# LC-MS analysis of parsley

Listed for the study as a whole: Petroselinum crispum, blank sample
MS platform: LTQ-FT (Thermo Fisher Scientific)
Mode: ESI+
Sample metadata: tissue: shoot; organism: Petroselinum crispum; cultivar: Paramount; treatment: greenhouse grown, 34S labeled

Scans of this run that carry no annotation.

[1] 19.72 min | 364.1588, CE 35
strong (>30%): 181.951 319.990
medium (5-30%): 125.846 136.027 216.984 230.096 256.022 272.186 273.816 304.893 322.985 329.161 345.994 347.156

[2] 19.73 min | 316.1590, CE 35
strong (>30%): 275.033 298.062 298.855
medium (5-30%): 136.961 154.128 228.057 253.284 254.059 270.094 271.070 272.125 273.239 285.834
weak (<5%): 198.962

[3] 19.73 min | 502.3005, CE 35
strong (>30%): 296.222 319.040 319.944 321.117 324.206 331.950 350.994 368.045 370.286 373.123 404.942 430.236 455.928 479.108

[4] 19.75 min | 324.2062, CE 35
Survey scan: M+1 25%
strong (>30%): 268.091
weak (<5%): 212.138

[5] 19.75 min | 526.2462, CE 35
strong (>30%): 182.061 183.120
medium (5-30%): 164.982 167.100 184.206 303.835 351.879 364.912 376.078 392.054 426.791 427.963 508.174 510.435

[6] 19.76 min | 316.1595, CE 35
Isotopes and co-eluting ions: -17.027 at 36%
strong (>30%): 136.927 298.260 298.976
medium (5-30%): 154.102 182.017 186.987 264.222 269.936 272.210 273.312 274.133 275.008 286.695 301.304

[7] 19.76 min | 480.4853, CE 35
strong (>30%): 181.989
medium (5-30%): 147.139 164.976

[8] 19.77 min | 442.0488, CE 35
strong (>30%): 157.182 313.237 315.394 325.214 337.248 337.885 371.002 396.101 406.202 410.372 411.898 423.282 424.091 426.955

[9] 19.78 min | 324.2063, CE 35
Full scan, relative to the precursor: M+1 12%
strong (>30%): 268.124
weak (<5%): 212.091

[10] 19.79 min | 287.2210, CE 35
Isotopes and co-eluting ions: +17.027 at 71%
strong (>30%): 124.986 203.051 245.746 268.922
medium (5-30%): 123.963 174.909 177.037 201.093 206.098 222.976 224.925 231.055 240.994 270.028

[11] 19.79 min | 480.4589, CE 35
strong (>30%): 182.093
medium (5-30%): 165.056
weak (<5%): 146.864

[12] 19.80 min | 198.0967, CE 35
strong (>30%): 69.015 80.925 82.993 93.016 94.965 97.058 100.036 107.038 111.023 114.121 120.999 180.053
medium (5-30%): 125.062 163.122

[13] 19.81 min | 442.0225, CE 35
strong (>30%): 313.060 338.227 347.313 353.238 395.992 405.879 424.217
medium (5-30%): 183.103 273.822 308.050 326.212 349.944 350.921 380.261

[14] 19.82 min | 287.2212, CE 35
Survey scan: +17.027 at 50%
strong (>30%): 123.989 202.986 269.055
medium (5-30%): 124.986 171.154 199.098 201.035 217.054 223.003 225.000 240.989 243.292 245.863 258.974

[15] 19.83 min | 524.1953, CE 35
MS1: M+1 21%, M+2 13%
strong (>30%): 182.044 183.128
medium (5-30%): 164.972 165.935 344.313 362.859 379.262 396.126 476.967 479.369 507.079
weak (<5%): 258.950 382.985 464.988

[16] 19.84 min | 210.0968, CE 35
strong (>30%): 192.969
medium (5-30%): 191.999

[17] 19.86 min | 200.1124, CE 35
strong (>30%): 182.008 182.998
medium (5-30%): 87.964 110.924 121.964 136.167 140.015 146.083 152.030 154.081 159.067 164.067 171.883 190.870

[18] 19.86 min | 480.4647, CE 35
strong (>30%): 182.072
medium (5-30%): 164.979
weak (<5%): 147.032

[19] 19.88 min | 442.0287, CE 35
strong (>30%): 181.929 300.288 315.248 322.190 382.182 395.026 396.026 400.983 423.918 424.913 438.500
medium (5-30%): 289.017 357.267 410.183

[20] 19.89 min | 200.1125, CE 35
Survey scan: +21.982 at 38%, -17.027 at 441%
strong (>30%): 182.031 183.072
medium (5-30%): 94.027 98.055 107.996 111.987 122.113 125.966 134.072 152.063 154.087 158.929 163.943 172.098

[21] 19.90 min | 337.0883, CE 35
strong (>30%): 175.097 290.989 301.069 319.088
medium (5-30%): 192.938 225.063 233.050 246.780 249.246 275.022 276.761 302.074 307.157 318.181

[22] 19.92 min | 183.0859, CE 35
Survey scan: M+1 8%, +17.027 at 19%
strong (>30%): 146.988 164.957
medium (5-30%): 128.915 137.100 141.917 166.022
weak (<5%): 68.953 111.019 136.008

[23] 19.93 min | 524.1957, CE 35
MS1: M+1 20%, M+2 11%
strong (>30%): 182.018 182.870 363.922
medium (5-30%): 165.019 184.140 303.687 326.890 344.783 365.169 367.275 397.035 408.099 422.362 516.619

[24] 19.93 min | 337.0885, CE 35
strong (>30%): 175.116 308.850 319.123
medium (5-30%): 203.146 233.191 246.824 269.193 277.021 279.063 292.364 295.992 300.898 320.172 322.038

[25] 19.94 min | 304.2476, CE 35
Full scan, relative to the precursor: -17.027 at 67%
strong (>30%): 286.149 286.970
medium (5-30%): 147.057 262.874 268.292
weak (<5%): 129.946 199.114 213.953 241.045 257.883 274.203 276.087

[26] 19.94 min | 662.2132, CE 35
strong (>30%): 287.033 304.949 479.016
medium (5-30%): 269.028 322.847 333.175 433.052 438.969 460.923 480.205 496.901 626.321
weak (<5%): 414.944 591.271

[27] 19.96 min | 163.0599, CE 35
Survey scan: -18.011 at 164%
strong (>30%): 116.981 144.989
medium (5-30%): 84.951 88.966 102.885 106.990 114.925 127.025 134.926
weak (<5%): 98.992 121.000

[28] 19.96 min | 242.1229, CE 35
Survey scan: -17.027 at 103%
strong (>30%): 182.995 196.032 223.994
medium (5-30%): 110.017 128.119 164.123 168.100 177.998 182.052 197.053 201.006 214.157 225.088
weak (<5%): 144.990

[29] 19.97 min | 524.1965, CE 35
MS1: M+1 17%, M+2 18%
strong (>30%): 181.889 183.066
medium (5-30%): 165.012 334.218 345.277 346.183 352.043 365.228 396.058 397.212 411.755 428.124 435.773 480.113

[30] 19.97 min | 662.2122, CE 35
strong (>30%): 286.893 305.108 479.017
medium (5-30%): 302.844 323.002 364.157 396.853 415.000 433.195 447.179 450.816 591.082 608.889 625.162
